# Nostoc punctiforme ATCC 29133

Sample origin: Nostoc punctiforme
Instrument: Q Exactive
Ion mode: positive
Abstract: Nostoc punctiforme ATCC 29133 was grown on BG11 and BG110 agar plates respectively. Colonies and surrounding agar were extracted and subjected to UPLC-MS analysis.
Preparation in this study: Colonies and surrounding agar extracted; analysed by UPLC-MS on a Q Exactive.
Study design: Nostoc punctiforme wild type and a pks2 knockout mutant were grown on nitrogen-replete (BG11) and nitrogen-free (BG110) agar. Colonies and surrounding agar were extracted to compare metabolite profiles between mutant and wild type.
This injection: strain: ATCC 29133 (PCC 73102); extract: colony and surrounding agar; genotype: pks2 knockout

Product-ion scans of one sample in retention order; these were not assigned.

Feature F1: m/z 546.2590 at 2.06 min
| m/z | rel. int. |
|---|---|
| 308.195 | 13 |
| 388.844 | 11 |
| 416.838 | 24 |
| 428.851 | 100 |
| 446.864 | 41 |
| 454.827 | 42 |
| 455.821 | 12 |
| 458.798 | 11 |
| 464.829 | 12 |
| 472.825 | 17 |
| 474.728 | 19 |
| 476.807 | 41 |
| 477.804 | 16 |
| 478.798 | 14 |
| 482.817 | 12 |
| 494.816 | 41 |
| 495.818 | 18 |
| 496.813 | 12 |
| 497.729 | 13 |
| 498.230 | 14 |
| 500.810 | 13 |
| 546.255 | 57 |

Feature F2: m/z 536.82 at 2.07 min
| m/z | rel. int. |
|---|---|
| 92.047 | 9 |
| 107.967 | 20 |
| 167.055 | 29 |
| 223.064 | 5 |
| 239.095 | 7 |
| 282.905 | 6 |
| 299.061 | 100 |
| 300.061 | 27 |
| 301.059 | 13 |
| 344.975 | 6 |
| 415.037 | 18 |
| 416.038 | 7 |
| 428.855 | 5 |
| 448.822 | 5 |
| 467.800 | 31 |
| 468.810 | 6 |
| 477.791 | 17 |
| 485.812 | 43 |
| 495.796 | 41 |
| 496.803 | 14 |
| 506.814 | 5 |
| 513.810 | 7 |

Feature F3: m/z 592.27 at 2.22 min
| m/z | rel. int. |
|---|---|
| 160.096 | 100 |
| 178.107 | 30 |
| 285.009 | 7 |
| 355.069 | 35 |
| 362.884 | 8 |
| 397.884 | 8 |
| 454.850 | 6 |
| 462.819 | 7 |
| 476.812 | 6 |
| 478.804 | 7 |
| 490.803 | 16 |
| 492.282 | 8 |
| 504.799 | 8 |
| 510.792 | 13 |
| 518.801 | 14 |
| 519.794 | 16 |
| 528.792 | 7 |
| 532.790 | 6 |
| 534.779 | 8 |
| 545.777 | 18 |
| 546.791 | 17 |
| 552.796 | 8 |

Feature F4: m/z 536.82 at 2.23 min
| m/z | rel. int. |
|---|---|
| 90.977 | 5 |
| 91.058 | 10 |
| 92.046 | 5 |
| 107.967 | 11 |
| 167.055 | 40 |
| 223.062 | 5 |
| 232.928 | 5 |
| 239.094 | 10 |
| 282.904 | 5 |
| 299.060 | 100 |
| 300.061 | 24 |
| 301.059 | 14 |
| 344.975 | 10 |
| 359.027 | 14 |
| 415.034 | 22 |
| 417.033 | 4 |
| 428.853 | 21 |
| 446.866 | 19 |
| 467.803 | 19 |
| 477.788 | 11 |
| 485.810 | 22 |
| 495.795 | 23 |

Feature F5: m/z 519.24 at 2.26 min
| m/z | rel. int. |
|---|---|
| 90.977 | 8 |
| 91.058 | 22 |
| 107.967 | 36 |
| 160.096 | 8 |
| 167.055 | 45 |
| 220.934 | 7 |
| 239.094 | 7 |
| 250.939 | 6 |
| 267.927 | 15 |
| 282.904 | 8 |
| 299.060 | 100 |
| 300.061 | 25 |
| 344.974 | 17 |
| 350.891 | 26 |
| 407.823 | 7 |
| 415.034 | 6 |
| 425.829 | 8 |
| 433.831 | 9 |
| 438.836 | 23 |
| 451.841 | 6 |
| 494.817 | 9 |
| 496.815 | 6 |

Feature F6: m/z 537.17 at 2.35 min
| m/z | rel. int. |
|---|---|
| 91.057 | 7 |
| 167.055 | 36 |
| 223.062 | 14 |
| 232.927 | 7 |
| 239.094 | 7 |
| 281.051 | 6 |
| 299.060 | 100 |
| 300.061 | 30 |
| 301.058 | 14 |
| 359.027 | 11 |
| 415.033 | 14 |
| 416.035 | 6 |
| 428.852 | 86 |
| 446.864 | 68 |
| 448.817 | 12 |
| 458.806 | 6 |
| 464.872 | 11 |
| 467.802 | 15 |
| 485.812 | 19 |
| 490.834 | 6 |
| 492.832 | 11 |
| 495.790 | 21 |

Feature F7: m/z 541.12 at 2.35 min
| m/z | rel. int. |
|---|---|
| 92.046 | 9 |
| 160.087 | 10 |
| 160.096 | 62 |
| 232.927 | 19 |
| 250.938 | 15 |
| 362.885 | 16 |
| 380.895 | 8 |
| 428.854 | 41 |
| 429.849 | 21 |
| 430.851 | 26 |
| 446.861 | 36 |
| 448.860 | 7 |
| 455.814 | 7 |
| 466.819 | 8 |
| 478.819 | 8 |
| 482.834 | 17 |
| 483.841 | 9 |
| 496.826 | 9 |
| 500.848 | 100 |
| 501.849 | 27 |
| 518.858 | 26 |
| 541.118 | 75 |

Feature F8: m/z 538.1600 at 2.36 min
| m/z | rel. int. |
|---|---|
| 90.977 | 9 |
| 107.967 | 12 |
| 149.045 | 5 |
| 160.096 | 13 |
| 167.055 | 21 |
| 220.933 | 5 |
| 239.093 | 5 |
| 299.060 | 45 |
| 300.061 | 26 |
| 301.059 | 20 |
| 410.841 | 10 |
| 415.036 | 11 |
| 416.036 | 5 |
| 428.851 | 100 |
| 429.852 | 17 |
| 446.863 | 73 |
| 447.861 | 14 |
| 452.826 | 11 |
| 464.877 | 5 |
| 467.804 | 15 |
| 485.814 | 12 |
| 495.796 | 16 |

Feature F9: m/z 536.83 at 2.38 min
| m/z | rel. int. |
|---|---|
| 91.058 | 13 |
| 92.046 | 8 |
| 107.967 | 13 |
| 149.044 | 11 |
| 167.055 | 43 |
| 239.094 | 15 |
| 281.050 | 6 |
| 299.061 | 100 |
| 300.061 | 34 |
| 301.058 | 7 |
| 344.975 | 11 |
| 359.027 | 13 |
| 415.035 | 14 |
| 428.854 | 24 |
| 446.864 | 30 |
| 467.801 | 20 |
| 468.309 | 6 |
| 468.806 | 12 |
| 485.809 | 26 |
| 490.837 | 5 |
| 495.795 | 32 |
| 506.813 | 5 |

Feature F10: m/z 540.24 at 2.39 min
| m/z | rel. int. |
|---|---|
| 107.967 | 15 |
| 160.097 | 39 |
| 250.939 | 6 |
| 282.905 | 13 |
| 301.059 | 15 |
| 362.886 | 6 |
| 368.887 | 12 |
| 410.841 | 14 |
| 428.851 | 100 |
| 429.852 | 23 |
| 430.847 | 39 |
| 446.863 | 73 |
| 447.861 | 14 |
| 448.863 | 20 |
| 452.819 | 15 |
| 461.805 | 5 |
| 464.875 | 23 |
| 466.817 | 11 |
| 477.810 | 7 |
| 484.305 | 5 |
| 500.848 | 42 |
| 518.858 | 6 |

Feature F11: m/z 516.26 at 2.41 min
| m/z | rel. int. |
|---|---|
| 107.967 | 36 |
| 232.927 | 59 |
| 250.939 | 61 |
| 282.904 | 13 |
| 335.115 | 47 |
| 353.125 | 100 |
| 354.130 | 15 |
| 362.885 | 74 |
| 380.894 | 42 |
| 402.848 | 13 |
| 407.825 | 23 |
| 424.829 | 14 |
| 428.852 | 98 |
| 429.845 | 38 |
| 430.845 | 38 |
| 432.827 | 15 |
| 446.865 | 53 |
| 450.834 | 35 |
| 452.835 | 31 |
| 468.845 | 15 |
| 492.828 | 40 |
| 494.818 | 29 |

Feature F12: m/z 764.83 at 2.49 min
| m/z | rel. int. |
|---|---|
| 90.977 | 7 |
| 158.963 | 5 |
| 220.934 | 5 |
| 226.951 | 11 |
| 242.924 | 4 |
| 288.921 | 100 |
| 289.924 | 5 |
| 356.908 | 11 |
| 424.895 | 9 |

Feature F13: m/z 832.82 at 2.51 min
| m/z | rel. int. |
|---|---|
| 90.977 | 7 |
| 106.951 | 4 |
| 122.924 | 7 |
| 158.964 | 6 |
| 226.951 | 12 |
| 242.924 | 6 |
| 288.921 | 100 |
| 289.924 | 5 |
| 304.894 | 6 |
| 356.908 | 14 |
| 424.895 | 19 |

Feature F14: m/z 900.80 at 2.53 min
| m/z | rel. int. |
|---|---|
| 90.977 | 18 |
| 106.950 | 8 |
| 122.925 | 17 |
| 123.940 | 4 |
| 139.914 | 10 |
| 158.963 | 12 |
| 226.950 | 22 |
| 242.924 | 11 |
| 288.920 | 100 |
| 304.895 | 9 |
| 356.908 | 17 |
| 424.895 | 40 |

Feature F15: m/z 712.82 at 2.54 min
| m/z | rel. int. |
|---|---|
| 90.977 | 19 |
| 106.950 | 6 |
| 107.967 | 10 |
| 122.924 | 6 |
| 123.941 | 7 |
| 158.964 | 6 |
| 220.934 | 8 |
| 226.950 | 12 |
| 242.924 | 6 |
| 288.921 | 100 |
| 304.895 | 58 |
| 305.909 | 7 |
| 356.091 | 14 |
| 424.078 | 14 |

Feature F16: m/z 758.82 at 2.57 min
| m/z | rel. int. |
|---|---|
| 90.977 | 29 |
| 102.997 | 5 |
| 107.967 | 45 |
| 139.914 | 10 |
| 158.963 | 6 |
| 181.185 | 5 |
| 220.934 | 9 |
| 288.921 | 100 |
| 299.060 | 6 |
| 350.889 | 42 |
| 418.879 | 65 |
| 424.075 | 6 |
| 447.059 | 6 |
| 486.049 | 9 |

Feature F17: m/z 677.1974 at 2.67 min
| m/z | rel. int. |
|---|---|
| 127.039 | 8 |
| 145.049 | 5 |
| 272.064 | 10 |
| 344.085 | 31 |
| 353.090 | 56 |
| 354.092 | 5 |
| 425.111 | 34 |
| 434.116 | 65 |
| 435.119 | 8 |
| 474.095 | 4 |
| 506.137 | 15 |
| 515.142 | 99 |
| 516.145 | 17 |
| 585.132 | 6 |
| 587.162 | 6 |
| 596.169 | 100 |
| 596.670 | 54 |
| 597.171 | 23 |
| 597.672 | 7 |

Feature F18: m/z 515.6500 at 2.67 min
| m/z | rel. int. |
|---|---|
| 85.029 | 13 |
| 97.028 | 4 |
| 127.039 | 11 |
| 145.049 | 4 |
| 191.038 | 5 |
| 263.059 | 11 |
| 272.064 | 36 |
| 281.069 | 11 |
| 344.085 | 13 |
| 353.090 | 100 |
| 354.092 | 10 |
| 423.079 | 5 |
| 434.116 | 49 |
| 435.119 | 7 |

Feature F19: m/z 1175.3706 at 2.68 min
| m/z | rel. int. |
|---|---|
| 585.131 | 8 |
| 747.183 | 23 |
| 851.258 | 4 |
| 1013.313 | 100 |
| 1014.315 | 42 |
| 1175.365 | 62 |

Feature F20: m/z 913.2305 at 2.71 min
| m/z | rel. int. |
|---|---|
| 423.079 | 18 |
| 441.089 | 17 |
| 585.131 | 100 |
| 586.135 | 23 |

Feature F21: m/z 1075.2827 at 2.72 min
| m/z | rel. int. |
|---|---|
| 393.069 | 4 |
| 423.079 | 15 |
| 441.089 | 13 |
| 585.132 | 52 |
| 586.134 | 11 |
| 747.183 | 100 |
| 748.187 | 30 |

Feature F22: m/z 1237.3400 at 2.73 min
| m/z | rel. int. |
|---|---|
| 145.049 | 7 |
| 423.079 | 16 |
| 441.090 | 13 |
| 525.105 | 5 |
| 527.155 | 10 |
| 585.131 | 71 |
| 586.133 | 13 |
| 587.146 | 7 |
| 685.141 | 6 |
| 687.160 | 6 |
| 689.209 | 16 |
| 747.183 | 100 |
| 748.187 | 24 |
| 749.194 | 7 |
| 829.178 | 6 |
| 847.192 | 5 |
| 851.261 | 10 |
| 909.236 | 86 |
| 910.239 | 35 |
| 1071.289 | 7 |

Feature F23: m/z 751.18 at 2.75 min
| m/z | rel. int. |
|---|---|
| 85.029 | 5 |
| 91.039 | 4 |
| 261.027 | 4 |
| 279.037 | 12 |
| 321.049 | 6 |
| 333.049 | 8 |
| 344.085 | 4 |
| 345.047 | 13 |
| 363.058 | 14 |
| 381.068 | 7 |
| 405.068 | 12 |
| 423.079 | 100 |
| 424.083 | 18 |
| 426.117 | 5 |
| 441.090 | 81 |
| 442.093 | 14 |
| 483.098 | 10 |
| 585.133 | 12 |

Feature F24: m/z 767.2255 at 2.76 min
| m/z | rel. int. |
|---|---|
| 272.064 | 6 |
| 344.083 | 6 |
| 353.090 | 100 |
| 354.093 | 8 |
| 362.095 | 5 |
| 423.079 | 50 |
| 434.116 | 63 |
| 435.118 | 8 |
| 439.050 | 4 |
| 441.090 | 54 |
| 483.100 | 19 |
| 515.142 | 30 |
| 516.144 | 5 |
| 524.146 | 7 |
| 585.131 | 30 |
| 596.168 | 6 |
| 605.174 | 27 |
| 605.676 | 13 |
| 606.109 | 26 |

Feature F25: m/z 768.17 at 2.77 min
| m/z | rel. int. |
|---|---|
| 85.029 | 8 |
| 127.039 | 6 |
| 261.028 | 5 |
| 272.065 | 13 |
| 279.037 | 8 |
| 333.048 | 5 |
| 344.084 | 6 |
| 345.048 | 6 |
| 353.090 | 100 |
| 354.092 | 12 |
| 363.058 | 6 |
| 423.079 | 64 |
| 424.082 | 11 |
| 434.116 | 41 |
| 435.118 | 8 |
| 441.090 | 54 |
| 442.094 | 10 |
| 483.101 | 7 |
| 515.142 | 9 |
| 555.120 | 5 |
| 585.128 | 6 |
| 606.116 | 11 |

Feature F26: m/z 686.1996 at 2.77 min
| m/z | rel. int. |
|---|---|
| 97.029 | 4 |
| 127.039 | 12 |
| 145.049 | 27 |
| 163.059 | 6 |
| 272.063 | 9 |
| 325.112 | 7 |
| 344.085 | 5 |
| 353.090 | 100 |
| 354.092 | 9 |
| 362.095 | 4 |
| 434.116 | 54 |
| 435.118 | 7 |
| 443.121 | 7 |
| 515.142 | 10 |
| 524.148 | 24 |
| 524.650 | 11 |
| 585.131 | 5 |

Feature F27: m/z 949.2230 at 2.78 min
| m/z | rel. int. |
|---|---|
| 205.028 | 12 |
| 229.028 | 7 |
| 247.038 | 78 |
| 259.038 | 7 |
| 265.050 | 23 |
| 277.049 | 14 |
| 289.049 | 27 |
| 307.059 | 55 |
| 331.059 | 36 |
| 349.069 | 90 |
| 350.074 | 7 |
| 365.104 | 16 |
| 367.079 | 100 |
| 385.089 | 19 |
| 405.026 | 12 |
| 409.089 | 14 |
| 444.064 | 19 |
| 511.121 | 13 |
| 529.132 | 13 |
| 567.079 | 20 |
| 597.004 | 14 |
| 663.064 | 6 |

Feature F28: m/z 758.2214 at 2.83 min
| m/z | rel. int. |
|---|---|
| 127.039 | 10 |
| 145.049 | 10 |
| 344.085 | 38 |
| 353.090 | 52 |
| 425.111 | 60 |
| 426.117 | 11 |
| 434.116 | 53 |
| 435.119 | 9 |
| 506.137 | 33 |
| 515.143 | 41 |
| 555.121 | 12 |
| 587.163 | 17 |
| 587.664 | 10 |
| 588.171 | 26 |
| 596.169 | 75 |
| 596.670 | 36 |
| 597.172 | 15 |
| 677.194 | 100 |
| 677.696 | 55 |
| 678.198 | 30 |
| 678.702 | 9 |
| 689.206 | 13 |

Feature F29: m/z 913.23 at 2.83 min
| m/z | rel. int. |
|---|---|
| 423.079 | 18 |
| 441.090 | 17 |
| 585.132 | 100 |
| 586.134 | 22 |

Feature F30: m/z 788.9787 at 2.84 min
| m/z | rel. int. |
|---|---|
| 92.039 | 10 |
| 107.967 | 10 |
| 140.068 | 10 |
| 346.039 | 52 |
| 349.071 | 8 |
| 398.927 | 9 |
| 405.025 | 12 |
| 416.940 | 73 |
| 428.851 | 55 |
| 434.949 | 100 |
| 446.862 | 75 |
| 448.860 | 7 |
| 452.958 | 10 |
| 464.873 | 30 |
| 467.212 | 79 |
| 483.002 | 8 |
| 494.916 | 57 |
| 501.015 | 10 |
| 512.927 | 85 |
| 513.925 | 19 |
| 530.938 | 8 |
| 597.003 | 7 |
